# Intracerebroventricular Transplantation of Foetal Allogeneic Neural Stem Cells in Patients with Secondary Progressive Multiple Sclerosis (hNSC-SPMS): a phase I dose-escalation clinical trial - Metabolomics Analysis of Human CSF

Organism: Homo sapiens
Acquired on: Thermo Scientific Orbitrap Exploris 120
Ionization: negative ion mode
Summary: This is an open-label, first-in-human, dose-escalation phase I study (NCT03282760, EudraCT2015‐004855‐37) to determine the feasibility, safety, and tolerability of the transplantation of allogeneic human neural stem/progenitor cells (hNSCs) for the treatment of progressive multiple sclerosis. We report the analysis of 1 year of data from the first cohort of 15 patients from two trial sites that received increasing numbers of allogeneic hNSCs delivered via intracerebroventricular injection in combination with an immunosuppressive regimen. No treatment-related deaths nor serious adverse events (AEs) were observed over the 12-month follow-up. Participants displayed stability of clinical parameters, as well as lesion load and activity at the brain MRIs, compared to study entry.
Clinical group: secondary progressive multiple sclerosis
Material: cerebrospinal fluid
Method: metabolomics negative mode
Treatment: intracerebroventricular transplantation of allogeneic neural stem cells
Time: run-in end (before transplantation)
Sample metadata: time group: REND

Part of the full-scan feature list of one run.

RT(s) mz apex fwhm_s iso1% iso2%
230 234.8721 1.3e5 12 - -
230 239.8715 9.1e4 6 - -
230 203.8689 8.3e4 5 - -
230 242.8727 7.8e4 7 - -
230 205.8671 7.3e4 5 - -
230 240.8708 2.3e5 6 - -
230 478.2940 2.0e5 3 27 -
230 237.8712 1.5e5 6 - -
230 271.2278 1.2e5 3 - -
230 236.8705 8.9e4 7 - -
230 154.9474 8.9e4 9 - -
230 146.9261 6.6e4 4 - -
231 185.1547 1.2e5 6 - -
231 222.9368 6.5e4 39 - -
231 130.9312 4.6e5 5 - -
231 552.3309 7.6e4 2 34 -
231 328.9844 7.4e4 6 - -
231 578.3465 3.4e5 2 32 -
231 602.3466 2.8e5 2 36 9
231 580.3258 6.7e4 3 30 -
232 593.4789 1.5e5 4 41 -
232 103.0401 2.9e5 2 - -
232 172.9579 2.5e5 12 - -
232 199.1703 2.2e5 2 13 -
232 116.9344 2.8e5 9 - -
232 132.9294 2.2e5 6 - -
232 167.0377 1.9e5 20 - -
232 176.8953 7.3e4 12 - -
233 123.9021 3.2e5 3 - -
233 383.1895 2.9e5 3 25 -
233 365.2673 7.1e4 3 - -
233 103.0401 2.8e5 1 - -
233 225.1860 1.3e5 2 - -
233 213.1860 1.2e5 4 - -
233 329.2698 1.2e5 3 28 -
233 379.2521 1.1e5 3 - -
233 118.9269 1.8e5 21 - -
233 204.9706 1.3e5 4 - -
233 339.0029 7.7e4 11 - -
234 389.0765 9.0e4 33 - -
234 595.4945 3.6e5 4 46 10
234 273.8831 9.5e4 12 - -
235 195.9058 5.7e5 18 - -
235 103.0401 2.8e5 1 - -
235 166.0405 2.6e5 14 - -
235 192.9114 2.2e5 17 - -
236 272.8832 4.4e5 14 - -
236 65.0145 6.0e5 6 - -
236 227.2017 2.6e5 14 - -
237 103.0401 2.7e5 4 - -
238 161.1004 1.2e5 16 - -
238 78.9591 9.4e4 12 - -
239 96.9697 3.4e5 28 - -
241 217.8540 8.1e4 8 - -
241 294.8312 9.4e4 10 - -
241 96.9601 3.7e5 12 - -
241 314.0824 8.2e4 20 - -
242 216.8538 3.2e5 10 - -
242 191.0198 2.9e5 15 - -
242 196.8949 6.5e4 10 - -
242 256.8463 1.5e5 13 - -
244 220.9136 1.2e5 45 - -
245 149.0096 1.8e5 11 - -
249 65.0145 4.1e5 11 - -
250 246.9812 2.4e5 8 7 -
250 270.9425 1.3e5 8 - -
250 116.9725 2.2e5 24 - -
250 142.0203 1.7e5 5 - -
250 100.9857 1.1e5 16 - -
250 310.9350 9.5e4 8 - -
250 176.9837 9.5e4 7 - -
250 162.9601 7.6e4 15 - -
250 182.9887 7.0e4 11 - -
250 368.9767 6.6e4 5 - -
251 204.9706 2.6e5 16 - -
251 181.0095 2.0e5 7 - -
251 286.9737 1.4e5 10 - -
251 392.9380 7.6e4 6 - -
251 352.9455 1.1e5 10 - -
251 328.9844 8.2e4 8 - -
251 93.0207 1.3e5 24 - -
255 106.0411 1.4e5 19 - -
257 167.0377 1.1e5 11 - -
258 98.0248 1.2e5 20 - -
259 114.9341 1.7e5 7 - -
262 109.0408 9.3e4 14 - -
263 74.0248 1.7e5 23 - -
265 74.0248 1.7e5 4 - -
266 167.0377 9.2e4 28 - -
268 93.0207 1.3e5 12 - -
268 68.0142 1.6e5 23 - -
269 86.0248 9.6e4 14 - -
270 109.0408 9.3e4 14 - -
272 114.9341 1.6e5 5 - -
273 116.9725 1.3e5 5 - -
273 93.0207 1.2e5 2 - -
275 93.0207 1.2e5 3 - -
275 114.9341 1.5e5 8 - -
280 86.0248 1.1e5 22 - -
281 75.0088 1.6e5 17 - -
282 109.0408 7.3e4 18 - -
283 93.0207 1.2e5 3 - -
283 87.0452 6.8e4 30 - -
285 93.0207 1.1e5 2 - -
286 75.0088 1.5e5 9 - -
287 93.0207 1.1e5 3 - -
290 114.9341 1.4e5 11 - -
290 93.0207 1.1e5 2 - -
292 93.0207 1.2e5 2 - -
293 86.0248 1.1e5 6 - -
297 93.0207 1.2e5 5 - -
